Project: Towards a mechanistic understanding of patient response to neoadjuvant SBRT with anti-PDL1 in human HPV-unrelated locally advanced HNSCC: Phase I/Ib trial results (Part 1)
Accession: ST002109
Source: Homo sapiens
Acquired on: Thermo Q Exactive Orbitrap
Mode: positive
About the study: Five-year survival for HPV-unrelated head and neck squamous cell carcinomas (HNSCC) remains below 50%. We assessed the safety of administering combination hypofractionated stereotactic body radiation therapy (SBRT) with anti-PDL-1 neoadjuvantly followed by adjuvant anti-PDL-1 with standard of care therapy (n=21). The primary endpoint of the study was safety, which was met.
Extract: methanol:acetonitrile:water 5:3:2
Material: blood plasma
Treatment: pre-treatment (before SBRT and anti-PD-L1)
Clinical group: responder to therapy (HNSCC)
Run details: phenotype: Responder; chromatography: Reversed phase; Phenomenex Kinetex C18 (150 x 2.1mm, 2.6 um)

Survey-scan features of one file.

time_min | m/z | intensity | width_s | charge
1.61 | 150.078 | 2.7e4 | 4 | -
1.61 | 382.989 | 2.5e4 | 3 | -
1.61 | 225.185 | 2.4e4 | 8 | -
1.62 | 209.053 | 3.3e4 | 10 | -
1.62 | 166.050 | 2.6e4 | 16 | -
1.63 | 613.165 | 2.3e4 | 3 | -
1.63 | 611.166 | 2.6e4 | 6 | -
1.63 | 194.081 | 2.5e4 | 5 | -
1.63 | 148.097 | 2.4e4 | 3 | -
1.64 | 133.097 | 4.3e4 | 16 | -
1.64 | 132.077 | 3.1e4 | 4 | -
1.64 | 167.082 | 2.9e4 | 5 | -
1.64 | 109.102 | 9.4e4 | 66 | -
1.64 | 383.983 | 6.4e4 | 16 | -
1.64 | 227.201 | 6.0e4 | 65 | -
1.64 | 227.064 | 5.5e4 | 15 | -
1.64 | 171.102 | 4.2e4 | 63 | -
1.64 | 141.065 | 3.5e4 | 2 | -
1.64 | 147.113 | 3.1e4 | 4 | -
1.64 | 129.018 | 3.1e4 | 5 | -
1.64 | 128.082 | 3.0e4 | 7 | -
1.64 | 165.091 | 2.4e4 | 4 | -
1.65 | 522.089 | 2.4e5 | 12 | 1
1.65 | 224.063 | 1.3e5 | 67 | -
1.65 | 355.025 | 1.2e5 | 10 | -
1.65 | 464.131 | 1.0e5 | 48 | -
1.65 | 464.084 | 7.8e4 | 15 | -
1.65 | 135.081 | 7.4e4 | 66 | -
1.65 | 121.040 | 5.9e4 | 5 | -
1.65 | 146.053 | 3.9e4 | 62 | -
1.65 | 612.164 | 3.8e4 | 2 | -
1.65 | 83.050 | 3.6e4 | 57 | -
1.65 | 357.066 | 3.4e4 | 20 | -
1.65 | 324.002 | 2.8e4 | 3 | -
1.65 | 359.028 | 3.2e4 | 23 | -
1.66 | 106.050 | 2.8e4 | 14 | -
1.66 | 201.148 | 2.3e4 | 6 | -
1.67 | 447.118 | 4.1e4 | 36 | -
1.67 | 367.991 | 2.0e5 | 17 | -
1.67 | 381.986 | 2.0e5 | 19 | -
1.67 | 175.031 | 1.7e5 | 9 | -
1.67 | 72.045 | 1.0e5 | 14 | -
1.67 | 182.081 | 7.5e4 | 7 | -
1.67 | 513.094 | 6.7e4 | 10 | -
1.67 | 147.065 | 5.1e4 | 28 | -
1.67 | 199.169 | 4.6e4 | 63 | -
1.67 | 126.066 | 4.2e4 | 61 | -
1.67 | 85.066 | 3.8e4 | 61 | -
1.67 | 684.202 | 3.6e4 | 3 | -
1.67 | 181.988 | 3.3e4 | 7 | -
1.67 | 213.149 | 2.7e4 | 6 | -
1.67 | 83.537 | 2.6e4 | 3 | -
1.67 | 152.036 | 2.5e4 | 3 | -
1.67 | 264.090 | 2.5e4 | 3 | -
1.67 | 221.117 | 2.5e4 | 3 | -
1.68 | 129.102 | 6.7e4 | 2 | -
1.68 | 210.112 | 4.4e4 | 2 | -
1.68 | 137.096 | 3.5e4 | 59 | -
1.68 | 168.123 | 3.3e4 | 9 | -
1.68 | 69.071 | 3.2e4 | 21 | -
1.68 | 180.066 | 2.7e4 | 4 | -
1.68 | 113.097 | 2.5e4 | 2 | -
1.68 | 336.018 | 3.1e4 | 6 | -
1.69 | 94.066 | 3.3e4 | 5 | -
1.69 | 660.082 | 3.3e4 | 3 | -
1.69 | 286.009 | 3.3e4 | 13 | -
1.69 | 510.186 | 3.0e4 | 8 | -
1.69 | 208.133 | 3.6e4 | 2 | -
1.70 | 247.092 | 2.9e5 | 9 | -
1.70 | 344.014 | 2.6e5 | 12 | -
1.70 | 580.094 | 1.3e5 | 9 | -
1.70 | 225.060 | 1.0e5 | 64 | -
1.70 | 639.103 | 8.4e4 | 7 | -
1.70 | 393.002 | 6.4e4 | 8 | -
1.70 | 290.313 | 5.3e4 | 4 | -
1.70 | 89.507 | 5.3e4 | 8 | -
1.70 | 213.185 | 5.2e4 | 53 | -
1.70 | 155.070 | 4.9e4 | 64 | -
1.70 | 172.206 | 4.1e4 | 9 | -
1.70 | 199.133 | 3.4e4 | 4 | -
1.70 | 207.033 | 3.3e4 | 33 | -
1.70 | 297.243 | 3.2e4 | 51 | -
1.70 | 411.172 | 3.2e4 | 2 | -
1.70 | 374.099 | 3.1e4 | 3 | -
1.70 | 130.123 | 2.8e4 | 5 | -
1.71 | 166.086 | 2.2e5 | 3 | -
1.71 | 191.103 | 1.3e5 | 10 | -
1.71 | 120.081 | 9.4e4 | 2 | -
1.71 | 828.089 | 7.7e4 | 1 | -
1.71 | 814.178 | 4.0e4 | 7 | -
1.71 | 388.046 | 3.5e4 | 5 | -
1.71 | 100.113 | 8.1e4 | 6 | -
1.71 | 217.104 | 6.6e4 | 3 | -
1.71 | 196.097 | 6.6e4 | 1 | -
1.71 | 121.029 | 6.0e4 | 3 | -
1.71 | 133.086 | 5.3e4 | 6 | -
1.71 | 247.129 | 3.6e4 | 1 | -
1.71 | 124.059 | 3.4e4 | 3 | -
1.72 | 219.043 | 2.5e5 | 2 | -
1.72 | 176.055 | 2.4e5 | 17 | -
1.72 | 304.175 | 2.3e5 | 5 | -
1.72 | 126.092 | 1.3e5 | 2 | -
1.72 | 263.087 | 1.2e5 | 26 | -
1.72 | 240.180 | 1.2e5 | 3 | -
1.72 | 125.108 | 8.4e4 | 1 | -
1.72 | 192.138 | 8.0e4 | 1 | -
1.72 | 145.097 | 6.9e4 | 9 | -
1.72 | 593.157 | 6.6e4 | 8 | -
1.72 | 123.049 | 6.5e4 | 4 | -
1.72 | 363.036 | 6.4e4 | 14 | -
1.72 | 103.059 | 6.3e4 | 14 | -
1.72 | 95.061 | 5.6e4 | 6 | -
1.72 | 145.061 | 5.6e4 | 9 | -
1.72 | 631.803 | 5.3e4 | 2 | -
1.72 | 302.196 | 4.3e4 | 1 | -
1.72 | 391.108 | 4.3e4 | 58 | -
1.72 | 224.128 | 4.0e4 | 11 | -
1.72 | 330.033 | 3.8e4 | 5 | -
1.72 | 141.055 | 3.3e4 | 3 | -
1.72 | 550.099 | 2.8e5 | 2 | -
1.72 | 227.079 | 2.6e5 | 2 | -
1.72 | 355.070 | 1.8e5 | 35 | 1
1.72 | 117.058 | 1.6e5 | 2 | -
1.72 | 203.066 | 1.5e5 | 9 | -
1.72 | 469.178 | 1.4e5 | 8 | -
1.72 | 219.123 | 1.3e5 | 9 | -
1.72 | 630.193 | 1.3e5 | 31 | 1
1.72 | 149.045 | 1.3e5 | 44 | -
1.72 | 256.175 | 1.2e5 | 1 | -
1.72 | 115.055 | 1.2e5 | 1 | -
1.72 | 283.263 | 1.2e5 | 66 | -
1.72 | 276.180 | 1.1e5 | 2 | -
1.72 | 575.109 | 8.5e4 | 1 | -
1.72 | 89.060 | 7.8e4 | 4 | -
1.72 | 537.149 | 7.1e4 | 36 | -
1.72 | 141.091 | 6.8e4 | 66 | -
1.72 | 150.128 | 6.2e4 | 4 | -
1.72 | 203.081 | 6.2e4 | 2 | -
1.72 | 703.214 | 5.6e4 | 31 | -
1.72 | 167.070 | 5.5e4 | 48 | -
1.72 | 527.182 | 4.9e4 | 3 | -
1.72 | 97.040 | 4.5e4 | 4 | -
1.72 | 269.248 | 4.0e4 | 34 | -
1.72 | 200.092 | 3.3e4 | 2 | -
1.73 | 331.054 | 2.7e5 | 9 | -
1.73 | 170.060 | 2.6e5 | 2 | -
1.73 | 268.104 | 2.2e5 | 44 | -
1.73 | 114.055 | 2.0e5 | 24 | -
1.73 | 316.176 | 1.9e5 | 1 | -
1.73 | 143.073 | 1.7e5 | 2 | -
1.73 | 331.045 | 1.6e5 | 9 | -
1.73 | 215.128 | 1.5e5 | 68 | -
1.73 | 656.226 | 1.2e5 | 8 | 1
1.73 | 195.113 | 9.8e4 | 2 | -
1.73 | 167.999 | 9.7e4 | 5 | -
1.73 | 103.051 | 9.6e4 | 67 | -
1.73 | 290.307 | 8.5e4 | 4 | -
1.73 | 519.139 | 8.3e4 | 6 | -
1.73 | 295.928 | 8.3e4 | 5 | -
1.73 | 264.181 | 7.9e4 | 5 | -
1.73 | 111.541 | 7.7e4 | 6 | -
1.73 | 127.076 | 6.6e4 | 62 | -
1.73 | 141.066 | 6.5e4 | 2 | -
1.73 | 140.071 | 6.3e4 | 3 | -
1.73 | 169.086 | 6.0e4 | 66 | -
1.73 | 465.128 | 5.6e4 | 47 | -
1.73 | 127.112 | 4.8e4 | 4 | -
1.73 | 704.211 | 4.7e4 | 5 | -
1.73 | 104.031 | 4.4e4 | 5 | -
1.73 | 585.187 | 4.3e4 | 6 | -
1.73 | 137.096 | 4.2e4 | 2 | -
1.73 | 181.122 | 4.0e4 | 65 | -
1.73 | 140.034 | 3.9e4 | 48 | -
1.73 | 109.065 | 3.8e4 | 3 | -
1.73 | 91.055 | 3.6e4 | 2 | -
1.73 | 203.091 | 3.4e4 | 2 | -
1.73 | 248.095 | 3.1e4 | 4 | -
1.73 | 310.022 | 3.0e4 | 2 | -
1.73 | 283.175 | 2.9e5 | 1 | -
1.73 | 217.082 | 2.7e5 | 10 | -
1.73 | 232.028 | 2.1e5 | 2 | -
1.73 | 582.207 | 1.9e5 | 10 | 1
1.73 | 302.020 | 1.9e5 | 12 | -
1.73 | 178.084 | 1.8e5 | 17 | -
1.73 | 445.120 | 1.5e5 | 60 | 1
1.73 | 508.189 | 1.3e5 | 8 | 1
1.73 | 255.232 | 1.1e5 | 66 | -
1.73 | 369.025 | 1.0e5 | 9 | -
1.73 | 328.232 | 1.0e5 | 1 | -
1.73 | 370.023 | 1.0e5 | 9 | -
1.73 | 127.050 | 8.8e4 | 10 | -
1.73 | 629.105 | 8.4e4 | 8 | -
1.73 | 236.090 | 7.9e4 | 9 | -
1.73 | 175.071 | 7.6e4 | 9 | -
1.73 | 354.012 | 7.0e4 | 10 | -
1.73 | 285.041 | 6.3e4 | 6 | -
1.73 | 112.040 | 6.2e4 | 65 | -
1.73 | 335.019 | 4.7e4 | 9 | -
1.73 | 228.232 | 4.4e4 | 64 | -
1.73 | 667.176 | 3.9e4 | 10 | -
